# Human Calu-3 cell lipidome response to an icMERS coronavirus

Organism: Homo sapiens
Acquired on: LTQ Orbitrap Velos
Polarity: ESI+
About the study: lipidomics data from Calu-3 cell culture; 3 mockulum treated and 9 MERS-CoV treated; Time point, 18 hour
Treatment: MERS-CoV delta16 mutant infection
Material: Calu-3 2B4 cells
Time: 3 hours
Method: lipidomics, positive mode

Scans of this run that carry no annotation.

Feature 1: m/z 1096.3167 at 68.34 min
1080.1660 100
1081.1387 75
1036.0271 28
1039.9535 27
1039.0526 24
425.1175 19
1038.1299 19
390.1966 17
389.1064 17
1061.8534 16

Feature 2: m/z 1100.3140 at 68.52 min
1082.1006 100
1041.0511 76
1039.9420 48
490.4421 41
1082.9591 41
1015.7788 29
518.4709 27
1042.0919 23
636.6715 18
390.0247 17

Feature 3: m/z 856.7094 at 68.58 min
183.9803 100
838.9192 3
592.5712 3
796.8046 2
771.7852 2
769.4763 1
673.7534 1
797.6258 1
837.8416 1

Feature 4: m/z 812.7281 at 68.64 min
184.0727 100
207.9975 63
605.5479 19
120.9657 11
146.9814 9
627.5300 9
339.2878 9
185.0762 4
179.0349 4
124.9993 3

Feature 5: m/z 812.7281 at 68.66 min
537.6119 100
795.7757 24
627.6381 12
795.0533 11
539.5663 11
753.6583 7
794.1833 5
474.4697 5
553.4924 4
752.6486 3

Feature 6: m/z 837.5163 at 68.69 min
463.5366 100
340.0368 15
778.7874 10
820.6490 9
819.9393 5
777.8107 2
818.7030 1
480.7950 1
461.8180 1
793.8252 1

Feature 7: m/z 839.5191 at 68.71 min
780.7379 100
465.5414 75
463.5179 72
779.6610 63
822.5939 53
445.5192 46
464.5627 42
792.6270 33
564.7165 31
446.5006 26

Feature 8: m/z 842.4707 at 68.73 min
825.7826 100
521.5150 74
495.5035 48
597.5457 36
625.5788 31
569.5095 24
825.0346 12
392.2654 11
313.2447 11
571.5363 9

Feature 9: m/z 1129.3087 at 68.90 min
221.0839 100
281.0504 84
355.0688 77
341.0168 76
149.0445 65
225.0423 50
299.0606 41
359.0273 38
356.0695 32
207.0318 30

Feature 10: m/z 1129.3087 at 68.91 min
221.0838 100
281.0502 86
355.0687 85
341.0167 81
149.0445 60
225.0423 51
359.0275 44
299.0605 42
356.0695 40
342.0174 33

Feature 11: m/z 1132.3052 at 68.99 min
221.0838 100
281.0500 74
355.0682 66
149.0444 65
341.0161 60
225.0422 56
357.0668 54
343.0143 52
299.0612 42
356.0692 40

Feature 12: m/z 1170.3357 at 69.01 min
1153.1533 100
1154.0872 44
562.5725 35
339.2608 27
949.2050 26
1077.6622 19
982.8719 17
822.7109 17
787.9172 15
589.5610 15

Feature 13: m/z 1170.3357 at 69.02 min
1152.5172 100
1153.3375 46
560.9866 46
905.9213 43
872.7676 37
1134.3070 33
1112.7274 32
1110.1309 31
575.6683 31
1108.1661 28

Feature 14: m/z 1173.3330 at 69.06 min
1155.3677 100
1156.0536 73
590.5551 53
546.4768 44
1126.8448 28
534.7635 23
591.4328 22
1136.7803 20
563.5886 20
888.7625 20

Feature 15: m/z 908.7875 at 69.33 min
633.6326 100
579.4953 41
891.8091 33
609.5656 14
561.5237 9
890.9543 8
637.5894 7
623.4711 6
607.5657 5
553.5555 4

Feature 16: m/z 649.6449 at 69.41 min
375.4300 100
393.3856 92
239.1765 67
297.2458 65
337.3993 47
631.5610 43
183.1228 37
169.1489 36
225.1403 33
253.2686 33

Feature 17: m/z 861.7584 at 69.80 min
844.8770 100
843.9306 70
801.7324 27
843.1583 23
579.6248 22
826.9848 20
549.6771 20
551.6298 19
313.3181 19
588.6959 17

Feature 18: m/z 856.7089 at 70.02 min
183.9678 100
838.8423 24
599.5728 18
573.5598 16
601.5957 15
600.5982 15
837.8237 13
602.6127 12
574.5728 11
627.6113 7

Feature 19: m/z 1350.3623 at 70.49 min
221.0836 100
281.0505 90
149.0443 76
355.0686 73
341.0171 69
225.0421 64
299.0604 54
359.0267 47
147.0651 33
266.9980 33

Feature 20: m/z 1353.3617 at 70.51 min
355.0425 100
429.0849 94
430.0694 69
356.0335 68
431.0504 55
340.9642 44
357.0365 37
281.0109 36
504.1331 34
503.0420 31

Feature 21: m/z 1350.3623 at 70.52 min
221.0837 100
281.0503 97
341.0164 83
355.0685 74
149.0445 63
225.0424 63
299.0605 53
359.0277 41
207.0317 40
285.0086 37

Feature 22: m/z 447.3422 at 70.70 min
289.1152 100
141.0630 85
307.2054 40
85.0791 26
99.0787 23
148.9708 9
429.4150 6
166.9871 2
431.2484 2
83.1129 2

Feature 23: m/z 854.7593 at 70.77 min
598.6246 100
599.6454 85
572.6113 64
600.6704 43
573.6348 39
597.6541 36
601.6652 28
574.6509 26
571.6520 24
575.6242 18

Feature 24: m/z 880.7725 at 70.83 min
598.6545 100
624.6800 99
599.6689 64
600.6769 61
625.6690 54
597.6607 54
623.6693 33
822.8152 30
626.6557 29
601.6616 25

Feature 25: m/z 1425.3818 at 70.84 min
221.0834 100
281.0495 97
149.0442 91
225.0422 79
341.0163 66
266.9976 53
285.0081 51
299.0594 48
207.0315 43
147.0650 41

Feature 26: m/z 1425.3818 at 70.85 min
281.0500 100
221.0836 99
341.0168 71
225.0422 65
149.0443 65
355.0688 54
299.0608 43
207.0315 36
147.0651 36
359.0271 35

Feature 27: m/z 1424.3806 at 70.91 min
429.1007 100
355.0649 75
503.1460 49
341.0158 35
324.9842 15
415.1314 9
327.0404 6
577.1833 6
359.0467 5
369.2255 5

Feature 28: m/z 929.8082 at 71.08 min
912.8995 100
911.9329 44
645.5914 37
601.6217 31
673.5996 30
579.6077 28
629.6556 23
578.6488 22
655.6883 20
580.6484 15

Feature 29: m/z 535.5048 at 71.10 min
307.2971 100
281.3379 86
517.5480 78
481.5822 62
289.3577 48
225.1654 40
263.2567 36
237.2330 31
123.0559 31
461.4786 27

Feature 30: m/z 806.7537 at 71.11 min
184.0728 100
267.2675 16
185.0765 13
535.4702 9
268.2690 9
142.1222 7
109.1005 3
592.3018 3
186.0772 3
237.2197 3

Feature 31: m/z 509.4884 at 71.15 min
491.0981 100
451.0457 97
281.2357 28
452.0426 18
492.2456 17
269.2022 10
225.1712 9
141.0958 8
449.2629 8
263.3258 8

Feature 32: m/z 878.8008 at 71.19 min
578.6699 100
579.6182 99
605.6420 45
604.6760 40
577.7050 31
861.8895 25
603.6805 12
860.9938 3
606.5961 2
607.6323 2

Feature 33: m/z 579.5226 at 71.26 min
266.3101 100
265.3243 98
239.2918 52
240.2852 41
322.3489 22
248.2996 22
247.2911 22
314.3629 18
313.3662 16
321.3697 16

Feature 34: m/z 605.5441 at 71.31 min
605.5449 100
95.0849 75
109.1007 47
97.1006 43
135.1164 38
121.1008 36
265.2518 25
123.1164 21
111.1163 20
149.1321 18

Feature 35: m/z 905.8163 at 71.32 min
605.6213 100
606.6075 76
604.6447 51
888.8594 30
603.6744 10
577.6055 2
578.6349 2
649.6010 2
887.9319 2
621.5353 2

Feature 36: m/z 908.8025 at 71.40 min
625.5145 100
603.5328 85
626.5173 66
604.5361 57
265.2516 14
184.0728 10
95.0850 6
627.5280 6
623.4957 6
605.5414 5

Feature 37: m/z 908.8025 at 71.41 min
625.6306 100
563.6172 63
626.5996 46
891.8315 33
651.5817 13
609.6264 9
603.6395 8
627.5765 7
623.6114 6
597.5864 4

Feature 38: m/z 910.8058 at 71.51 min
184.0727 100
605.5373 21
626.5150 19
627.5226 17
313.2515 12
580.5408 11
586.5887 9
625.5163 9
287.2358 9
804.7142 9

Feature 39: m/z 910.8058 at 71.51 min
564.6804 100
565.6498 89
893.9512 80
563.6492 36
653.6849 32
627.6417 25
652.7075 23
626.7068 22
625.6677 14
611.7651 11

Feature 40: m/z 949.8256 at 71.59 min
932.9243 100
932.0215 59
619.7228 50
665.7042 41
604.6256 29
313.2838 26
603.6605 23
931.1456 19
653.7367 19
889.8917 18

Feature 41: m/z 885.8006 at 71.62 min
868.9022 100
538.6215 36
601.6312 30
867.8817 28
537.6552 22
629.6794 22
612.6453 19
603.6481 11
579.6833 10
611.6577 8

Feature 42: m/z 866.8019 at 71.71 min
537.6423 100
611.6393 51
313.2945 19
625.6324 19
627.6171 16
593.6393 15
594.6668 12
566.6465 11
567.6534 11
579.6487 10

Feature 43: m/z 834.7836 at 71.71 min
184.0728 100
185.0764 17
186.0773 5
563.5110 3
535.4711 3
457.0539 3
789.8557 3
798.2936 3
290.9268 3
498.3341 2

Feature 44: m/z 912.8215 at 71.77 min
895.9423 100
564.6801 29
565.6813 26
613.6699 13
895.0615 12
612.6904 12
563.6789 11
627.6843 10
579.7385 8
628.6651 8

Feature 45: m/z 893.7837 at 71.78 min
563.6258 100
611.6161 47
651.6256 25
593.6267 18
313.2546 16
653.6264 15
592.6346 14
875.8586 11
594.6409 9
591.6223 8

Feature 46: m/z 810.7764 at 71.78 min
184.0728 100
537.4849 58
551.4990 29
523.4661 13
565.5167 7
264.2674 6
693.8483 5
145.1153 5
334.0066 5
565.3608 5

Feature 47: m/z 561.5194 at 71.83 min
307.2880 100
289.3113 49
543.6238 19
135.0431 19
149.0407 16
177.1060 13
163.1012 13
123.0129 13
191.1341 11
219.1557 11

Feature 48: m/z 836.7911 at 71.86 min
563.5493 100
537.5574 67
565.6205 55
819.8504 54
577.6493 38
551.5661 33
564.6091 28
549.5643 24
591.6934 20
562.5999 20

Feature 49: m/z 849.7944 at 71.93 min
550.5717 100
578.5999 82
576.6080 70
549.5724 62
832.8665 42
604.6536 30
575.5983 29
577.5941 28
831.7594 21
552.5837 16

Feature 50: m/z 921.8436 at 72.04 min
577.5975 100
904.0434 91
579.6399 73
639.6592 71
592.7372 69
605.7101 67
593.7189 62
861.8192 58
594.6241 57
903.3902 53

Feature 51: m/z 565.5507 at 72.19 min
281.2969 100
547.5151 61
253.2593 46
239.2920 37
169.0986 36
141.1610 33
183.2322 33
155.0926 31
548.5149 30
308.3721 28

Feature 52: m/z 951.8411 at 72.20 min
934.9109 100
934.0380 41
606.6750 33
605.7018 29
604.6528 23
667.7428 17
652.7609 16
668.7578 13
603.7521 13
891.8951 10

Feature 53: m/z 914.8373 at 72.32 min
897.8354 100
566.6536 23
567.6495 19
565.6636 14
613.6503 8
564.6343 6
629.6653 6
640.6660 6
641.6711 6
612.6680 5

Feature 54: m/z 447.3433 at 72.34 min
289.1007 100
141.0535 79
307.1612 38
85.0575 28
99.0468 21
148.9419 8
429.4181 5
431.2110 2
83.0929 2
166.9697 1

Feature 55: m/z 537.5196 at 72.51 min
281.2314 100
263.2333 47
225.1815 45
297.2744 40
169.0418 31
141.0208 25
155.1082 22
127.0444 21
239.2462 18
183.1023 18

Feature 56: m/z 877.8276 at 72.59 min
578.6263 100
577.6588 44
604.6570 43
603.6458 20
860.9039 19
576.7183 7
606.6654 5
575.6220 3
579.5342 2
605.7810 2

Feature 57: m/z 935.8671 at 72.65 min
635.6646 100
634.6591 97
636.6631 77
633.6688 68
607.6273 67
606.6185 55
918.8951 51
605.6554 46
608.6332 45
661.6748 38

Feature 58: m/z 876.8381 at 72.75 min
577.6341 100
603.6481 51
859.9146 19
605.6739 6
575.6595 6
563.6592 5
591.6844 4
549.6357 3
579.6514 3
589.6414 2

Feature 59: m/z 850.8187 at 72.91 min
577.6156 100
551.6238 57
549.6271 11
833.8930 8
579.6550 7
605.6490 7
550.6091 2
565.7745 2
523.5698 2
833.0660 2

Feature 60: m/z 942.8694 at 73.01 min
925.8959 100
594.7249 30
595.7128 26
593.7037 10
641.7397 8
640.6989 7
669.7319 5
668.7375 4
643.7081 4
655.6797 3

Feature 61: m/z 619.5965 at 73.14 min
391.4749 100
601.6598 86
373.4045 67
335.3796 57
307.3568 51
281.3058 47
149.1346 40
308.3691 38
319.3905 36
247.2593 32

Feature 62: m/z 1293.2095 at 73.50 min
1276.4832 100
1275.8442 36
1234.3252 35
1220.5304 35
1259.3855 25
1277.2819 24
1258.7181 24
1176.2487 19
1041.8478 18
1233.3073 18

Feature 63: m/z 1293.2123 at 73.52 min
1275.3708 100
1276.3230 33
666.6516 16
1233.3242 13
1095.2905 11
1274.2506 11
1231.5092 8
1005.2176 8
1249.7769 7
1234.2029 7

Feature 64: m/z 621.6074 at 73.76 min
603.6339 100
364.4485 85
365.4247 59
363.3810 50
427.1850 48
346.4200 46
337.3703 44
392.4585 40
225.1989 40
565.5341 38

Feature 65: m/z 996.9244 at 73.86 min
745.5040 100
713.6357 69
979.0149 53
712.6289 48
628.5253 48
293.2270 44
473.5802 40
336.2911 36
553.8346 34
136.8413 33

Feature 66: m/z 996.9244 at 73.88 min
980.0368 100
647.8409 35
979.1069 24
723.9647 23
650.8015 21
651.7716 20
627.6898 11
939.0410 10
713.8512 8
739.9147 7

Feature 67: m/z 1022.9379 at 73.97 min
1006.0308 100
675.7524 56
1005.2476 20
676.7339 13
937.9504 11
677.8804 11
721.6706 11
673.7578 9
723.8992 7
639.6730 6

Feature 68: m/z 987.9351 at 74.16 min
688.7617 100
970.9850 85
969.9261 66
604.7062 51
603.7479 40
687.8397 29
714.8164 16
927.9484 14
929.9904 12
602.8159 10

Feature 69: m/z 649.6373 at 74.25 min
392.4181 100
393.4105 73
391.4160 47
375.3941 46
631.5460 46
374.4269 42
593.4124 33
239.1814 24
297.2984 18
183.1152 17

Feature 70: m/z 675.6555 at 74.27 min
307.2631 100
391.3971 73
657.7129 64
392.4382 55
375.4388 38
374.4487 29
419.4644 22
658.6199 14
323.2963 13
615.6345 12

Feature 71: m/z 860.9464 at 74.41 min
843.9910 100
843.0803 35
183.9783 21
185.0049 8
589.6738 7
801.7277 6
800.6901 6
842.2304 5
563.6791 4
603.8270 4

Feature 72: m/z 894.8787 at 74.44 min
184.0726 100
146.9810 41
313.2550 30
97.1015 20
124.1282 20
190.2289 20
172.8599 19
147.8609 19
777.8201 19
562.9919 19

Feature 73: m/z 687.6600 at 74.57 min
669.7126 100
670.6561 40
627.7209 29
629.4684 23
265.2608 18
613.5464 13
431.2668 13
628.6829 12
599.7047 10
652.5764 10

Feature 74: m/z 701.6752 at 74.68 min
419.4885 100
391.4371 99
373.4466 54
683.7258 27
363.4063 11
307.2889 10
219.2254 10
261.3204 9
684.7356 9
247.2514 9

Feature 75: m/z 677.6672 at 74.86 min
659.6724 100
660.6584 51
617.4960 36
661.5707 19
603.4817 17
618.4572 16
641.5776 13
239.1139 13
375.4446 13
253.2386 12

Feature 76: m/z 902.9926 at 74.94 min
603.6097 100
886.0148 55
885.1428 26
601.7143 6
843.7689 6
629.6709 5
605.6604 5
590.8613 4
604.2439 3
842.9197 3

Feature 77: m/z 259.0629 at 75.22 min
241.1629 100
199.2007 47
217.1724 39
242.1511 36
240.1586 19
203.2230 18
215.0259 17
201.0913 14
216.2024 14
185.0551 14

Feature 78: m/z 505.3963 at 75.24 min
487.4567 100
488.4595 27
445.3200 18
447.2998 16
496.8401 13
446.4957 11
469.5655 10
429.3728 7
463.4455 5
477.5060 5

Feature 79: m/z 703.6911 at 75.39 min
183.9428 100
703.6992 85
685.6992 63
364.3053 33
365.2969 32
686.5696 25
643.6603 21
335.3885 15
373.4469 11
391.4255 10

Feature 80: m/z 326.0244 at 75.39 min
266.9885 100
224.9782 74
266.0052 37
223.9775 15
222.9934 9
265.0038 3
248.9724 3
233.1649 1
221.9914 1
207.9746 1

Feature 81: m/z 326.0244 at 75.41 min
266.0703 100
308.2561 67
307.3301 36
267.1588 23
309.2467 23
290.3470 10
284.2336 9
283.2372 8
265.2310 7
268.1357 7

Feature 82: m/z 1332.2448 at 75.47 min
1315.3458 100
1314.4203 31
1272.4021 16
682.7308 9
529.5688 5
987.0867 5
613.7388 5
1123.3143 5
694.6531 5
1295.7906 5

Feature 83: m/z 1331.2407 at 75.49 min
1314.2828 100
681.8099 9
1312.3842 8
1158.1641 7
409.3842 7
968.0562 6
545.6367 5
667.8318 5
892.0281 5
886.1173 5

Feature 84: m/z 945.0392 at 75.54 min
928.0042 100
927.2241 55
782.6487 17
884.9839 10
909.7754 9
783.7115 8
926.2180 8
885.8422 7
645.6760 6
886.8140 6

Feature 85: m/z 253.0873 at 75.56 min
211.0276 100
235.2129 89
193.0085 60
195.0681 45
196.1725 20
59.0310 16
138.1442 14
217.2693 12
169.0320 9
151.0536 9

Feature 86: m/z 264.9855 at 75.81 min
222.9760 100
264.9858 72
223.9775 34
221.9919 18
247.2411 10
224.9782 7
247.9709 6
241.9864 4
95.0850 3
251.9824 3

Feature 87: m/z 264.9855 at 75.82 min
247.2521 100
246.2296 13
205.1286 11
223.1289 9
149.1265 9
151.1143 7
135.1254 6
177.1369 6
137.1387 6
163.2001 6

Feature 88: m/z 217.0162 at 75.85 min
157.0508 100
199.0973 52
173.0964 45
155.0165 30
175.1478 12
58.9816 10
157.9922 9
200.0507 8
115.0687 8
189.1690 7

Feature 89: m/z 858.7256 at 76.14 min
183.9911 100
840.9888 15
799.6016 5
841.7842 5
798.7172 5
594.5590 4
602.5206 4
622.7472 4
773.5519 3
840.1691 3

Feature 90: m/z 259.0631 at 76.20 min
241.1469 100
217.0878 64
242.1310 39
240.1484 29
199.1009 28
201.1591 26
231.2278 22
157.0522 17
215.1690 16
213.1707 16

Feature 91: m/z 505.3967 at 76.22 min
487.4786 100
488.4398 30
445.2250 30
496.9936 26
447.3423 26
469.3799 12
417.3637 9
429.4503 8
459.6754 7
470.5210 7

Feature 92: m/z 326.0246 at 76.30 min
266.9885 100
266.0051 44
224.9782 35
223.9776 7
222.9935 5
265.0037 3
248.9735 2
233.1646 1

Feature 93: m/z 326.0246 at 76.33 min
266.0157 100
308.2175 75
307.2773 48
267.0022 37
309.0983 17
290.2320 13
284.2260 11
268.1766 8
289.2324 8
291.1985 7

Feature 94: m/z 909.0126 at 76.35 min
184.0726 100
400.9950 14
674.9467 14
605.5482 11
627.5311 9
283.0167 8
850.9648 7
607.5589 7
625.5192 6
146.9809 5

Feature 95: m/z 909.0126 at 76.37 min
850.9949 100
627.6187 49
849.7596 38
607.6266 27
625.6047 24
891.9436 22
890.8774 16
649.6597 15
626.5818 15
606.7642 14

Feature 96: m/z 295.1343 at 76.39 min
277.1846 100
237.0136 30
235.1542 30
278.1204 16
253.1832 14
259.2700 13
267.2230 9
221.2145 9
207.0645 8
179.1545 8

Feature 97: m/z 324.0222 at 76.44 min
306.2467 100
305.2826 69
264.1072 59
265.0145 50
307.2180 28
263.1471 22
266.1083 17
179.1140 10
282.2517 9
249.2657 8

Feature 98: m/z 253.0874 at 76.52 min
235.1655 100
211.0201 94
193.0073 62
195.0178 25
196.1096 22
236.2147 21
138.0492 11
168.9664 10
217.1767 9
207.1898 9

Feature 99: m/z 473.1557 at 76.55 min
195.0354 100
361.1555 43
417.2170 42
237.0819 24
116.9675 22
305.0919 12
103.0747 7
363.1688 6
181.0820 5
325.1599 4

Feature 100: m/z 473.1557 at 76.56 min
237.0574 100
417.2701 53
455.4499 24
415.2996 9
413.3272 8
454.4154 8
195.1019 7
456.4212 5
385.3427 5
388.1320 3
